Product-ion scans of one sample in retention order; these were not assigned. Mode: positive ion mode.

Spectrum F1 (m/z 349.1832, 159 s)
(109.1015, 37),(199.1317, 404),(200.1363, 122),(288.2129, 126),(303.1813, 91),(304.1765, 43),(349.1825, 1000)

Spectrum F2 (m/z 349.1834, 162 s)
(109.1007, 8),(199.1316, 103),(200.1352, 17),(288.2162, 37),(289.2184, 5),(349.1832, 1000)

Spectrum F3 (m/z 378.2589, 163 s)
(109.1012, 57),(199.1330, 1000),(200.1360, 129),(318.2266, 330),(319.2310, 59),(320.2343, 27)

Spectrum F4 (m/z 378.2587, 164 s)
(109.1014, 45),(111.0791, 31),(155.1049, 38),(199.1323, 1000),(200.1373, 121),(201.1346, 33),(318.2260, 346),(319.2290, 61),(320.2321, 32)

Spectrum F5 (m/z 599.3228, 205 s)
(599.3228, 1000)

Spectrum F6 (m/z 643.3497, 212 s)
(317.0620, 51),(643.3483, 1000)

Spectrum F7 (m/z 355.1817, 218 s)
(95.0602, 60),(105.0689, 34),(121.0398, 290),(133.1015, 90),(139.0503, 1000),(140.0519, 156),(143.0830, 34),(151.1088, 55),(161.0951, 50),(287.1354, 34),(305.1435, 49),(309.1798, 45),(317.1466, 91),(318.1422, 31),(335.1582, 230),(336.1633, 53),(337.1786, 45),(353.1701, 255)

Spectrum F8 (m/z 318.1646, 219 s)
(145.0162, 613),(149.0125, 391),(159.0907, 398),(161.0620, 434),(189.0393, 1000),(190.0490, 423),(207.0640, 646),(233.0684, 577),(251.0738, 449),(315.6575, 588),(316.1541, 566)

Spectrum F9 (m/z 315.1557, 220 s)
(139.0519, 291),(145.0143, 466),(161.0645, 404),(163.0260, 260),(174.0708, 293),(183.0736, 206),(189.0427, 778),(207.0525, 380),(215.0552, 208),(218.0975, 267),(233.0692, 1000),(249.1136, 178),(251.0786, 323),(259.0778, 202),(271.1282, 305),(277.0937, 306),(293.1424, 402),(315.1559, 890)

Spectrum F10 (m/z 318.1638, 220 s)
(132.0782, 755),(159.0916, 1000),(234.0683, 702),(316.1569, 795)

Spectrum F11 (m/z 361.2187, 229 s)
(161.0643, 115),(183.0764, 56),(189.0434, 119),(196.0865, 54),(207.0533, 90),(218.0972, 116),(227.1005, 54),(233.0694, 239),(249.1134, 74),(251.0802, 86),(277.0962, 112),(315.1533, 49),(321.1209, 50),(337.1666, 121),(337.6751, 50),(359.1800, 441),(359.6809, 133),(361.2183, 1000)

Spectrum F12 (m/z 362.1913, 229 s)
(111.0390, 65),(133.0860, 51),(145.0137, 37),(163.0246, 43),(177.1109, 83),(189.0439, 54),(193.0648, 36),(207.0563, 35),(219.1055, 39),(221.1357, 37),(233.0703, 71),(235.0686, 33),(252.0822, 37),(277.0917, 54),(338.1681, 60),(359.6812, 185),(360.1821, 82),(362.1898, 1000)

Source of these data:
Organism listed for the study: Homo sapiens
MS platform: maXis
Health: asthma
Material: child mattress dust
Title: Mattress Dust
